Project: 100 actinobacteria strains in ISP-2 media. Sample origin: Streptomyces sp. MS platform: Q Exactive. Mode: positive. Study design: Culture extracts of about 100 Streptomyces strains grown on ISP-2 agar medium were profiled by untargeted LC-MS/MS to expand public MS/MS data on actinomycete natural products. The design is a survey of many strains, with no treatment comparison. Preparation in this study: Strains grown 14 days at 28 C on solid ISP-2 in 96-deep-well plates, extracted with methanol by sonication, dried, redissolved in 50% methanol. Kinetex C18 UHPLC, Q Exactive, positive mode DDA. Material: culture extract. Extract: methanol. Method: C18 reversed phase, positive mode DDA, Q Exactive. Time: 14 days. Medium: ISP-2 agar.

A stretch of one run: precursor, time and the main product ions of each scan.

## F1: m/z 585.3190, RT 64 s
abundant [>30%]: 585.3188, 569.2146
less abundant [5-30%]: 568.2309, 496.1617, 467.2077, 414.1558
low abundance [<5%]: 568.2921, 567.2990, 566.2924, 385.2029

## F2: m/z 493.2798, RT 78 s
abundant [>30%]: 461.2541, 443.2437, 401.2219, 397.2559, 379.2452
less abundant [5-30%]: 493.2802, 462.2573, 398.2594, 337.2234, 190.0532

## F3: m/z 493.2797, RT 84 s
abundant [>30%]: 461.2539, 443.2433, 397.2558, 379.2452
less abundant [5-30%]: 493.2801, 429.2819, 401.2216, 398.2587, 337.2233, 190.0532

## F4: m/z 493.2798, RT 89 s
abundant [>30%]: 461.2541, 443.2436, 397.2559, 379.2451
less abundant [5-30%]: 493.2805, 476.2146, 401.2217, 398.2594, 337.2231, 190.0532

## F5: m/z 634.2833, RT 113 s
abundant [>30%]: 634.2838, 616.2729, 252.1820
less abundant [5-30%]: 617.2761, 556.2518, 458.2031, 457.2193, 218.1290

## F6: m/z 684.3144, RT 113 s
abundant [>30%]: 684.3144, 666.3038
less abundant [5-30%]: 667.3072, 648.2943, 496.1627, 414.1565
low abundance [<5%]: 252.1816

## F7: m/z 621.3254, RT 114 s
abundant [>30%]: 407.2290, 310.1761, 213.1234
less abundant [5-30%]: 408.2322, 195.1129, 126.0549
low abundance [<5%]: 116.0706

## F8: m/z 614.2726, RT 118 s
abundant [>30%]: 614.2725
less abundant [5-30%]: 597.2457, 496.1615, 414.1560
low abundance [<5%]: 596.2532, 514.1713, 497.1651, 454.1511, 397.1298, 315.0639

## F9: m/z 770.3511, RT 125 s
abundant [>30%]: 684.3147, 666.3039
less abundant [5-30%]: 685.3182, 682.2988, 667.3069, 648.2941, 597.2457, 496.1616, 414.1563
low abundance [<5%]: 752.3401

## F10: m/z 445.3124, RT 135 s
abundant [>30%]: 413.2871, 395.2766, 353.2548
less abundant [5-30%]: 445.3133, 414.2902, 396.2798, 255.1703, 198.1600
low abundance [<5%]: 354.2581, 141.1134

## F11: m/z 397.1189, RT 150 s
abundant [>30%]: 341.0931, 264.0631
less abundant [5-30%]: 342.0964, 323.0825, 249.0869, 192.0420, 114.0372

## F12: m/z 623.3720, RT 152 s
abundant [>30%]: 527.3089, 422.2623, 380.2406, 305.1496
less abundant [5-30%]: 587.3415, 539.1655, 507.2924, 440.2732, 206.1177, 201.1235

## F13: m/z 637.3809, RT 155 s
abundant [>30%]: 527.3088, 422.2624, 380.2406
less abundant [5-30%]: 587.3416, 569.3309, 528.3121, 440.2730, 394.2563, 381.2441, 110.0713

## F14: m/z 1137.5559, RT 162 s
abundant [>30%]: 670.3519, 652.3417, 635.3149, 571.2838, 553.2728, 536.2468, 470.2362, 453.2097, 425.2142, 297.1560

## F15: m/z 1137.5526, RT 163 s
abundant [>30%]: 670.3522, 652.3411, 635.3152, 553.2726, 536.2452, 470.2362, 468.2091, 453.2094, 427.3028, 425.2139

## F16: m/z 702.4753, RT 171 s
abundant [>30%]: 427.3029, 409.2923
less abundant [5-30%]: 459.3290, 428.3060, 410.2955, 367.2705
low abundance [<5%]: 441.3178, 197.1285

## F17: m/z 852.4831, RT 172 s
abundant [>30%]: 541.2617, 345.1406
less abundant [5-30%]: 640.3296, 542.2653, 466.2299, 345.1844, 288.1190, 254.1498, 213.1599, 169.1336

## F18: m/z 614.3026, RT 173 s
abundant [>30%]: 431.2402
less abundant [5-30%]: 596.2872, 532.2881, 432.2433, 431.2092, 405.2610, 367.2092
low abundance [<5%]: 597.2890

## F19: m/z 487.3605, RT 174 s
abundant [>30%]: 455.3342
less abundant [5-30%]: 487.3604, 456.3371, 437.3239, 367.2705, 269.1860
low abundance [<5%]: 237.1710

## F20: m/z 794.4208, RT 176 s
abundant [>30%]: 515.2979, 129.1022
less abundant [5-30%]: 794.4194, 662.3661, 594.3043, 516.3009, 497.2862, 334.1555, 329.2187, 306.1604

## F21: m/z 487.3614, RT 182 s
abundant [>30%]: 455.3340
less abundant [5-30%]: 487.3602, 456.3369, 437.3235, 367.2703, 269.1859

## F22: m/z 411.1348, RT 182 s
abundant [>30%]: 341.0933, 264.0632
less abundant [5-30%]: 342.0965, 323.0826, 192.0421, 114.0373
low abundance [<5%]: 210.0526

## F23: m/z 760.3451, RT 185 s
abundant [>30%]: 760.3453, 742.3350
less abundant [5-30%]: 743.3378, 724.3247, 614.2722, 597.2454, 498.1758, 496.1617, 481.1744, 414.1560

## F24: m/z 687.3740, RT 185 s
abundant [>30%]: 687.3742, 376.1902
less abundant [5-30%]: 623.3767, 574.2908, 459.2270, 395.2285, 377.1936, 312.1918, 279.1374, 245.0955

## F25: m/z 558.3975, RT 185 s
abundant [>30%]: 558.3973, 243.1339, 166.0863
less abundant [5-30%]: 526.3234, 443.2499, 408.2127, 299.2443, 281.2335, 201.1233, 167.0895

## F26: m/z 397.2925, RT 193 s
abundant [>30%]: 397.2922, 266.1071, 112.0869
less abundant [5-30%]: 233.1377, 182.0495
low abundance [<5%]: 248.0962

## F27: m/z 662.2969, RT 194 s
abundant [>30%]: 479.2071, 415.2088
less abundant [5-30%]: 644.2861, 580.2878, 480.2098, 453.2276, 416.2122, 398.1825, 389.2294
low abundance [<5%]: 497.2166

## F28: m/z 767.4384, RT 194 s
abundant [>30%]: 409.2920, 139.0978
less abundant [5-30%]: 749.4315, 705.4424, 539.3191, 407.2764, 367.2704, 328.2226, 212.1030, 211.1440

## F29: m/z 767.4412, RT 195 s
abundant [>30%]: 409.2923, 139.0978
less abundant [5-30%]: 767.4362, 749.4306, 705.4370, 410.2958, 407.2772, 367.2707, 328.2230, 211.1441

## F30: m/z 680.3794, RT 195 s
abundant [>30%]: 129.1022
less abundant [5-30%]: 515.2975, 480.2605, 352.1656, 335.1389, 329.2179, 298.1552, 201.1233, 173.1285
low abundance [<5%]: 315.1827
